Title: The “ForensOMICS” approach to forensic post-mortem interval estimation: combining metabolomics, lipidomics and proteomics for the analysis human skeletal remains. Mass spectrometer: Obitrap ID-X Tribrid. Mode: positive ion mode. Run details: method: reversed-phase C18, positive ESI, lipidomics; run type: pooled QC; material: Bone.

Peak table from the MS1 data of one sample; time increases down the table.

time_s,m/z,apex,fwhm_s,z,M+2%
489,564.360,4.9e5,17,-,-
490,554.516,6.0e5,4,-,-
490,913.755,1.3e6,12,-,-
491,552.536,2.3e6,5,1,-
491,710.595,1.7e6,12,1,-
491,534.526,1.3e6,5,1,-
491,739.629,1.0e6,8,-,-
491,715.550,5.3e5,10,-,-
491,651.792,5.1e5,17,-,-
491,1148.327,1.5e6,5,1,39
491,750.589,1.1e6,6,1,-
491,574.518,5.8e5,5,-,-
491,525.045,5.1e5,9,-,-
492,1146.328,1.4e6,5,-,-
493,797.670,6.0e5,10,-,-
493,1147.329,1.7e6,5,-,-
494,726.589,7.2e5,4,1,-
494,754.618,5.0e5,6,-,-
495,550.630,2.0e6,6,1,-
495,540.537,1.2e6,5,-,-
495,814.637,5.2e5,13,-,-
495,610.569,8.9e5,5,-,-
495,627.104,6.4e5,10,-,-
495,583.746,6.2e5,20,-,-
495,807.639,5.6e5,3,-,-
496,752.604,1.2e6,7,1,-
496,537.678,8.2e5,10,-,-
496,611.389,7.5e5,8,-,-
496,727.528,6.9e5,4,-,-
496,478.977,5.7e5,9,-,-
497,794.652,1.8e6,16,-,-
497,822.682,1.7e6,10,1,26
497,753.474,1.4e6,5,2,-
497,731.461,1.3e6,8,-,-
497,851.715,1.1e6,9,-,-
497,596.510,8.8e5,6,-,-
497,797.500,7.8e5,8,-,-
497,837.093,7.7e5,6,-,-
497,545.495,6.9e5,4,-,-
497,656.533,6.6e5,10,-,-
497,624.959,6.2e5,8,-,-
497,801.064,6.2e5,6,-,-
497,526.396,5.8e5,12,-,-
497,552.688,5.4e5,7,-,-
497,642.447,5.4e5,4,-,-
497,774.625,5.1e5,6,-,-
497,799.606,5.1e5,13,-,-
497,820.014,5.1e5,8,-,-
497,990.181,5.0e5,12,-,-
497,689.525,5.0e5,5,-,-
497,855.674,4.9e5,4,-,-
497,658.476,4.8e5,16,-,-
498,930.776,2.3e6,5,-,-
498,958.807,1.7e6,6,1,-
498,877.731,1.7e6,6,-,-
498,923.640,1.6e6,4,-,-
498,792.636,1.5e6,5,1,-
498,935.734,1.5e6,8,-,-
498,782.618,1.5e6,4,1,-
498,1097.798,1.1e6,5,-,-
498,1185.851,1.1e6,3,-,-
498,956.790,1.1e6,4,-,-
498,1126.832,8.3e5,8,-,-
498,741.566,7.3e5,8,-,-
498,986.767,6.4e5,10,-,-
498,908.792,6.3e5,6,-,-
498,856.687,6.1e5,6,-,-
498,946.656,5.5e5,7,-,-
498,854.671,5.4e5,5,-,-
498,672.492,5.0e5,29,-,-
498,884.708,4.9e5,3,-,-
498,452.360,4.8e5,36,-,-
498,890.709,1.5e6,5,1,-
498,846.683,1.3e6,6,1,-
498,887.612,1.2e6,6,1,-
498,1053.772,1.2e6,5,-,-
498,924.701,1.0e6,7,-,-
498,781.623,9.2e5,5,-,-
498,735.025,8.8e5,6,-,-
498,906.700,8.0e5,10,-,-
498,882.700,6.9e5,5,-,-
498,1170.859,6.5e5,4,-,-
498,672.527,6.2e5,8,-,-
498,510.035,5.9e5,20,-,-
498,844.670,5.7e5,5,-,-
498,673.497,5.3e5,5,-,-
498,954.153,5.2e5,3,-,-
498,929.764,5.0e5,3,-,-
499,818.652,1.2e6,8,1,-
499,749.541,5.3e5,24,-,-
499,510.438,5.1e5,3,-,-
501,833.650,2.3e6,6,1,-
501,798.646,9.1e5,20,1,-
501,796.630,5.2e5,4,-,-
501,763.629,8.2e5,14,-,-
501,808.634,8.1e5,8,1,-
501,803.664,5.7e5,5,-,-
503,740.606,1.9e6,5,1,-
503,836.662,2.1e6,6,1,-
503,762.626,1.6e6,12,-,-
